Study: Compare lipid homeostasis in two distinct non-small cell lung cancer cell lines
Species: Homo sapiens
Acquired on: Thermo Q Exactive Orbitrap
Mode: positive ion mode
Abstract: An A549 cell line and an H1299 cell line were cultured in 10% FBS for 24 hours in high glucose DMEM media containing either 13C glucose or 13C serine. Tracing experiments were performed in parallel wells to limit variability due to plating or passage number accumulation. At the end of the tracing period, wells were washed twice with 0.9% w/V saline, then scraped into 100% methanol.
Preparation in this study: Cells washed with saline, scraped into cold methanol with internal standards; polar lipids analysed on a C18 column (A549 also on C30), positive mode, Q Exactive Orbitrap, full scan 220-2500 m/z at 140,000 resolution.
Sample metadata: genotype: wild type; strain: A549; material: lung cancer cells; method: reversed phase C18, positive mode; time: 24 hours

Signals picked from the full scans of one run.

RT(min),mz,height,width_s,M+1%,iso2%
11.32,746.5374,4.3e5,9,-,-
11.32,822.6136,4.3e5,6,-,-
11.32,209.0113,4.2e5,102,-,-
11.34,620.5995,3.5e6,6,46,65
11.34,616.5863,2.9e6,6,-,-
11.34,617.5896,2.6e6,6,-,-
11.34,614.5785,2.1e6,6,-,-
11.34,724.5577,1.6e6,9,-,-
11.34,613.5762,1.3e6,6,-,-
11.34,900.6077,1.3e6,6,71,68
11.34,909.6144,1.3e6,7,-,-
11.34,898.6052,1.2e6,6,87,-
11.34,904.6258,1.0e6,5,57,-
11.34,928.6195,6.6e5,11,-,-
11.34,747.5407,6.4e5,7,-,-
11.34,753.5587,6.0e5,13,-,-
11.34,650.6194,5.9e5,6,-,-
11.34,748.5424,5.5e5,8,-,-
11.34,823.5239,4.1e5,6,-,-
11.35,607.5555,2.2e6,6,-,-
11.35,745.6222,1.9e6,6,55,67
11.35,615.5827,1.8e6,6,-,-
11.35,906.6013,1.6e6,7,75,-
11.35,868.5903,1.4e6,6,59,51
11.35,1418.1814,1.3e6,4,-,-
11.35,903.6208,1.1e6,6,-,-
11.35,1412.1607,9.7e5,3,101,-
11.35,371.2636,9.2e5,6,-,-
11.35,1420.1878,8.7e5,4,-,-
11.35,762.6213,8.3e5,5,-,-
11.35,817.5960,8.2e5,12,-,-
11.35,878.5658,8.1e5,6,70,-
11.35,693.5523,7.4e5,7,-,-
11.35,865.5787,6.9e5,3,-,-
11.35,911.6210,6.8e5,7,-,-
11.35,639.5052,4.4e5,5,-,-
11.35,276.8427,3.6e5,3,-,-
11.36,741.6088,2.4e6,6,53,82
11.36,1428.1207,1.8e6,5,127,50
11.36,777.5452,1.0e6,17,-,-
11.36,1077.3397,9.0e5,3,-,-
11.36,801.5366,5.5e5,19,-,-
11.36,1440.1618,4.7e5,3,-,-
11.36,1081.8559,4.6e5,4,-,-
11.38,741.5192,3.0e6,14,-,-
11.38,690.5416,1.9e6,11,54,-
11.38,776.5772,1.4e6,6,-,-
11.38,207.0320,1.1e6,86,-,-
11.38,663.5919,1.1e6,5,-,-
11.38,661.5259,9.0e5,6,-,-
11.38,623.6093,8.3e5,8,-,-
11.38,688.5262,8.2e5,12,-,-
11.38,749.6345,7.8e5,6,-,-
11.38,1438.1528,7.5e5,3,-,-
11.38,999.8672,5.5e5,4,-,-
11.39,657.5704,3.4e6,5,-,-
11.39,937.5758,2.1e6,6,-,-
11.39,918.6053,1.7e6,6,42,60
11.39,940.5859,1.7e6,6,58,73
11.39,666.6014,1.2e6,6,-,-
11.39,783.5148,1.2e6,6,-,-
11.39,670.6159,1.1e6,5,39,62
11.39,664.5956,1.1e6,5,-,-
11.39,688.5806,1.1e6,5,-,-
11.39,810.5727,8.1e5,12,-,-
11.39,726.0570,8.1e5,5,-,-
11.39,937.6359,7.1e5,4,-,-
11.39,816.5943,6.9e5,13,-,-
11.39,520.5073,5.7e5,5,-,-
11.39,700.5726,5.3e5,6,-,-
11.39,628.5366,4.8e5,5,-,-
11.39,626.6198,4.8e5,8,-,-
11.39,573.4903,2.8e5,9,-,-
11.40,857.5778,1.0e6,7,-,-
11.40,669.6130,8.4e5,6,-,-
11.40,935.6309,7.0e5,5,-,-
11.40,876.5497,5.9e5,8,-,-
11.42,795.6032,3.3e6,6,31,36
11.42,915.5938,1.6e6,6,-,-
11.42,999.2888,1.2e6,5,68,53
11.42,665.5970,1.1e6,7,-,-
11.42,998.2879,1.1e6,4,-,-
11.42,932.6203,8.7e5,4,-,-
11.43,789.5821,3.5e6,6,76,-
11.43,802.5334,3.1e6,7,54,-
11.43,513.3024,1.7e6,6,-,-
11.43,748.5888,1.7e6,5,-,-
11.43,763.4971,4.3e5,6,-,-
11.44,788.5793,3.2e6,6,-,-
11.44,749.5926,3.2e6,6,58,80
11.44,776.5424,1.8e6,19,-,-
11.44,753.5235,1.8e6,7,-,-
11.44,841.5668,1.4e6,13,-,-
11.44,753.6047,1.3e6,5,-,-
11.44,742.5246,1.3e6,15,-,-
11.44,591.6061,8.6e5,20,-,-
11.44,751.5533,6.9e5,15,-,-
11.44,858.5211,6.1e5,12,-,-
11.44,776.6219,4.8e5,4,77,-
11.44,845.5718,4.7e5,5,-,-
11.44,796.5091,4.3e5,5,70,-
11.44,786.4778,4.2e5,4,-,-
11.44,429.3717,3.9e5,5,-,-
11.46,838.5547,1.9e6,12,-,-
11.46,681.5766,1.7e6,6,55,-
11.46,531.3135,1.6e6,6,51,-
11.46,720.9494,1.2e6,6,63,-
11.46,548.3393,9.4e5,6,-,-
11.46,749.5400,7.4e5,5,75,-
11.46,720.4972,6.9e5,5,-,-
11.46,760.4890,6.8e5,8,-,-
11.46,686.5557,6.1e5,8,-,-
11.46,268.9978,3.5e5,10,-,-
11.46,731.9403,3.4e5,3,-,-
11.47,738.5052,3.2e6,7,53,-
11.47,643.5650,2.7e6,6,46,57
11.47,648.5820,1.6e6,6,48,-
11.47,1440.8916,1.2e6,5,68,-
11.47,852.5502,1.1e6,6,77,-
11.47,1462.8741,9.3e5,6,76,39
11.47,925.5750,7.7e5,7,-,-
11.47,514.3048,6.7e5,6,-,-
11.47,798.5231,6.5e5,19,47,-
11.47,664.4901,6.5e5,4,-,-
11.47,1237.8120,6.3e5,6,-,-
11.47,860.5372,6.2e5,10,-,-
11.48,771.5611,2.7e6,6,50,-
11.48,1466.9077,1.9e6,6,86,27
11.48,646.5747,1.8e6,6,-,-
11.48,833.5765,1.7e6,10,-,-
11.48,647.5789,1.3e6,6,-,-
11.48,274.0914,1.2e6,8,-,-
11.48,835.5858,8.2e5,9,43,-
11.48,650.5894,7.5e5,5,-,-
11.48,842.5695,7.3e5,11,80,-
11.48,755.9396,7.3e5,5,-,-
11.48,676.5271,6.9e5,4,-,-
11.48,711.9446,6.7e5,7,-,-
11.48,654.6012,5.3e5,4,53,-
11.50,733.9567,2.0e6,6,98,-
11.50,489.4142,1.9e6,21,-,-
11.50,1488.8904,1.7e6,6,103,50
11.50,832.5724,1.3e6,6,-,-
11.50,292.1020,1.0e6,7,-,-
11.50,735.9427,8.9e5,5,-,-
11.50,648.6229,8.3e5,6,-,-
11.50,644.6090,7.7e5,6,-,-
11.50,1175.8106,7.4e5,6,-,-
11.50,829.5992,6.7e5,13,-,-
11.50,759.6004,6.7e5,3,-,-
11.50,630.6176,6.2e5,6,-,-
11.50,699.6383,6.1e5,3,-,-
11.50,760.6274,5.8e5,3,-,-
11.50,368.3879,5.0e5,3,-,-
11.50,1157.8037,4.9e5,4,-,-
11.50,304.2992,4.1e5,10,-,-
11.50,433.2974,4.0e5,11,-,-
11.50,792.6699,4.0e5,7,-,-
11.50,637.5506,3.7e5,6,-,-
11.51,802.5975,2.8e6,13,-,-
11.51,766.5341,2.3e6,13,-,-
11.51,728.2608,1.8e6,5,29,-
11.51,724.9532,1.5e6,5,59,-
11.51,624.2748,1.0e6,5,-,-
11.51,755.5889,9.8e5,9,69,-
11.51,744.9477,9.5e5,6,103,-
11.51,748.5068,8.3e5,6,-,-
11.51,848.7694,6.2e5,10,51,-
11.51,702.5066,5.8e5,9,-,-
11.51,810.6241,4.5e5,4,-,-
11.51,204.0863,4.3e5,5,-,-
11.51,859.5237,3.8e5,6,-,-
11.52,751.5715,3.5e6,5,44,-
11.52,696.4953,3.5e6,5,44,15
11.52,801.5952,3.3e6,15,-,-
11.52,778.5343,3.1e6,8,50,-
11.52,822.5772,1.7e6,11,74,68
11.52,684.5387,1.6e6,5,43,-
11.52,753.5803,1.3e6,6,77,-
11.52,678.5413,1.2e6,6,55,-
11.52,880.5820,1.1e6,5,64,-
11.52,1263.8295,8.3e5,6,83,-
11.52,718.4781,7.0e5,3,-,-
11.52,972.7340,5.9e5,5,-,-
11.52,1245.8201,5.6e5,6,82,-
11.52,863.5478,4.9e5,10,-,-
11.52,856.5065,4.4e5,6,-,-
11.54,803.6013,3.5e6,14,60,76
11.54,800.5913,3.1e6,13,-,-
11.54,828.5500,3.0e6,6,-,-
11.54,818.5648,2.2e6,11,81,-
11.54,821.5742,2.0e6,9,-,-
11.54,606.5524,2.0e6,21,-,-
11.54,807.6137,1.5e6,13,-,-
11.54,832.5618,1.4e6,2,-,-
11.54,825.5847,1.3e6,16,77,-
11.54,734.9600,8.5e5,4,-,-
11.54,536.1640,7.7e5,3,-,-
11.55,827.5937,1.1e6,14,54,-
11.55,809.6191,8.5e5,11,-,-
11.55,813.6332,4.8e5,6,-,-
11.56,839.5504,2.6e6,17,55,-
11.56,625.5505,1.6e6,7,41,-
11.56,846.5709,1.1e6,11,-,-
11.56,845.5648,1.1e6,11,-,-
11.56,714.5055,8.8e5,19,-,-
11.56,843.5604,8.4e5,7,-,-
11.56,529.4605,7.1e5,4,-,-
11.56,851.5897,6.3e5,17,-,-
11.56,815.5030,5.4e5,10,-,-
11.56,537.1643,5.1e5,4,-,-
11.58,1468.1106,2.6e6,8,-,-
11.58,1481.1560,2.1e6,8,87,-
11.58,786.5022,1.4e6,8,-,-
11.58,847.5731,1.2e6,10,-,-
11.58,1498.1262,1.2e6,11,82,-
11.58,756.0380,1.0e6,7,67,-
11.58,759.0489,9.4e5,9,-,-
11.58,1504.1448,8.7e5,10,-,-
11.58,763.0613,8.2e5,9,-,-
11.58,1126.8287,8.2e5,6,104,-
11.58,1129.3390,6.8e5,6,-,-
11.58,1440.1431,6.5e5,6,-,-
11.59,475.3988,2.9e6,94,-,-
11.59,701.5422,2.2e6,7,-,-
11.59,773.6009,2.2e6,8,68,-
11.59,1485.1695,1.5e6,8,75,101
11.59,820.5697,1.2e6,15,-,-
11.59,809.6562,9.9e5,8,-,-
11.59,849.5819,9.0e5,10,-,-
11.59,878.5645,8.8e5,7,51,-
11.59,1437.1343,8.5e5,6,-,-
11.59,661.6157,6.1e5,39,-,-
11.59,224.0624,5.9e5,45,-,-
11.59,383.3148,5.4e5,194,-,-
11.59,814.6720,5.1e5,7,-,-
11.59,772.5126,4.7e5,8,-,-
11.59,601.5215,4.7e5,14,-,-
11.59,818.6842,3.9e5,6,-,-
11.60,699.5357,1.9e6,8,-,-
11.60,729.6705,1.9e6,6,35,56
11.60,700.5394,1.8e6,8,-,-
11.60,703.5479,1.5e6,9,-,-
11.60,697.5290,1.4e6,7,-,-
11.60,859.5913,1.2e6,7,49,41
11.60,761.0561,1.0e6,9,-,-
11.60,715.5002,1.0e6,6,-,-
11.60,696.5256,1.0e6,9,-,-
11.60,500.4376,9.1e5,53,-,-
11.60,601.4851,8.6e5,18,49,-
11.60,808.6163,7.3e5,13,-,-
11.60,861.7722,7.2e5,40,-,-
11.60,516.4247,5.6e5,5,-,-
11.60,765.0683,3.9e5,6,-,-
11.60,982.8595,3.9e5,6,-,-
11.62,796.6283,3.0e6,5,54,-
11.62,773.5746,2.0e6,10,-,-
11.62,712.4870,1.9e6,11,50,-
11.62,702.5442,1.9e6,10,-,-
11.62,773.5192,1.4e6,6,52,-
11.62,1483.1617,1.2e6,8,113,-
11.62,698.5336,1.2e6,9,-,-
11.62,762.0593,9.9e5,10,-,-
11.62,1127.3324,9.7e5,6,88,-
11.62,834.7532,8.3e5,21,68,-
11.62,1510.1662,7.7e5,9,-,-
11.62,490.4168,7.4e5,82,-,-
11.62,1125.8247,7.2e5,6,-,-
11.62,472.4063,6.4e5,15,-,-
11.62,825.5369,6.4e5,12,-,-
11.62,816.6784,6.1e5,6,-,-
11.62,1439.1377,6.0e5,6,-,-
11.62,842.5581,5.8e5,7,-,-
11.62,804.6422,5.4e5,7,-,-
11.62,1441.1496,5.2e5,6,-,-
11.62,816.6420,4.8e5,10,-,-
11.63,772.5961,3.1e6,7,-,-
11.63,1467.1074,3.0e6,9,-,-
11.63,775.6052,2.9e6,8,57,92
11.63,1464.0967,2.7e6,8,81,42
11.63,779.6172,2.3e6,8,34,37
11.63,805.6420,2.2e6,8,54,25
11.63,1469.1136,1.5e6,9,97,-
11.63,1497.1219,1.3e6,11,-,-
11.63,549.4866,1.2e6,10,48,-
11.63,1500.1311,1.0e6,9,127,-
11.63,1487.0862,9.8e5,6,-,-
11.63,815.7081,9.4e5,15,-,-
11.63,1492.1049,8.8e5,9,-,-
11.63,840.5727,8.7e5,5,-,-
11.63,848.5782,8.2e5,11,-,-
11.63,1505.1471,8.1e5,10,70,-
11.63,813.4992,6.7e5,9,-,-
11.63,1460.1140,6.2e5,3,-,-
11.65,770.5108,2.0e6,10,52,-
11.65,808.6522,1.3e6,8,-,-
11.65,760.0514,1.1e6,6,-,-
11.65,1489.0889,9.8e5,7,109,-
11.65,755.0342,9.7e5,6,-,-
11.65,1130.3442,9.5e5,6,-,-
11.65,1123.8179,8.1e5,6,70,-
11.65,590.5104,8.0e5,4,-,-
11.65,458.3906,6.9e5,39,-,-
11.65,1128.8368,6.4e5,5,-,-
11.65,357.3172,5.2e5,37,-,-
11.65,411.3458,3.6e5,15,-,-
11.65,441.2963,3.2e5,3,-,-
11.66,763.6560,8.1e5,10,-,-
11.66,1508.1551,6.2e5,9,137,-
11.66,1131.8439,5.9e5,7,-,-
11.66,814.4923,5.4e5,11,-,-
11.66,812.6659,5.1e5,6,-,-
11.66,872.7678,4.7e5,15,-,-
11.66,209.0112,4.3e5,18,-,-
11.66,338.3407,3.9e5,6,-,-
11.66,821.5267,3.9e5,10,-,-
11.67,568.5286,3.0e6,6,35,-
11.67,812.4948,1.1e6,11,-,-
11.67,1486.0796,8.9e5,9,-,-
11.67,553.5289,7.6e5,5,-,-
11.67,844.5627,7.4e5,10,-,-
11.67,673.5480,4.4e5,6,-,-
11.68,513.5359,3.5e6,6,33,-
11.68,839.5871,1.9e6,6,49,87
11.68,1496.1202,1.4e6,9,-,-
11.68,1493.1168,1.4e6,8,110,66
11.68,704.5521,1.3e6,13,-,-
11.68,1502.1527,9.9e5,3,107,-
11.68,531.5467,8.3e5,4,-,-
11.68,1515.1099,6.9e5,6,-,-
11.68,981.8572,6.6e5,7,-,-
11.68,768.7056,6.3e5,22,-,-
11.68,845.6057,4.5e5,3,-,-
11.70,838.5828,1.2e6,4,-,-
11.70,843.6019,1.1e6,4,-,-
11.70,836.5769,7.6e5,4,-,-
11.70,834.6670,7.1e5,10,-,-
11.71,657.5797,1.8e6,5,50,-
11.71,660.5892,1.4e6,6,58,-
11.71,770.5684,1.4e6,3,-,-
11.71,662.5967,1.2e6,6,63,62
11.71,837.5807,1.1e6,6,-,-
11.71,1539.1128,5.0e5,9,-,-
11.71,626.5110,3.6e5,3,-,-
11.73,789.5142,2.6e6,5,-,-
11.73,772.5415,1.9e6,6,-,-
11.73,865.5631,1.9e6,11,-,-
11.73,786.5065,1.6e6,5,62,-
11.73,797.5376,1.4e6,4,58,80
11.73,659.5868,1.3e6,5,-,-
11.73,661.3904,1.0e6,6,62,-
11.73,838.5084,7.4e5,12,68,-
11.73,831.6568,6.2e5,10,-,-
11.73,666.6096,5.5e5,3,-,-
11.73,672.6304,5.0e5,3,-,-
11.73,670.6244,4.0e5,3,-,-
11.74,773.5479,2.9e6,7,-,-
11.74,774.5526,2.4e6,6,-,-
11.74,726.5743,2.1e6,5,-,-
11.74,771.5386,1.9e6,6,-,-
11.74,862.5528,1.8e6,12,50,36
11.74,737.6078,1.4e6,5,-,-
11.74,796.5263,1.0e6,8,-,-
11.74,693.6854,6.6e5,6,-,-
11.74,669.6221,4.7e5,6,-,-
11.74,824.5343,4.6e5,8,-,-
11.75,781.6466,1.7e6,10,-,-
11.75,766.5265,1.7e6,5,-,-
11.75,886.5520,1.3e6,5,40,-
11.75,578.5117,9.3e5,8,-,-
11.75,734.5086,7.3e5,6,-,-
11.75,867.5704,6.2e5,7,-,-
11.76,713.6538,2.6e6,6,40,22
11.76,731.5421,2.6e6,6,-,-
11.76,1543.1380,1.6e6,6,136,75
11.76,1540.1276,1.4e6,6,91,59
11.76,463.3307,1.2e6,6,42,-
11.76,1517.1301,1.2e6,6,47,-
11.76,820.5239,7.6e5,6,-,-
11.76,855.6575,7.4e5,6,83,-
11.76,1529.1694,6.7e5,7,127,-
11.76,782.0552,6.2e5,6,-,-
11.76,766.4751,5.2e5,5,-,-
11.76,1563.1059,5.2e5,10,102,-
11.76,1580.1793,5.1e5,4,-,-
11.76,787.6634,5.0e5,9,-,-
11.76,1514.1116,4.9e5,6,-,-
11.76,304.2990,3.2e5,10,-,-
11.78,747.5029,2.5e6,6,38,-
11.78,1519.1372,1.5e6,7,105,49
11.78,729.5332,1.3e6,6,-,-
11.78,1565.1256,1.1e6,6,66,99
11.78,575.5024,1.1e6,10,-,-
11.78,1524.1569,8.7e5,5,80,69
11.78,1516.1196,7.7e5,8,-,-
11.78,672.4952,7.6e5,5,63,-
11.78,841.5697,7.6e5,12,-,-
11.78,1574.1576,5.4e5,7,155,-
11.78,794.0552,4.9e5,6,-,-
11.78,736.6382,4.0e5,5,-,-
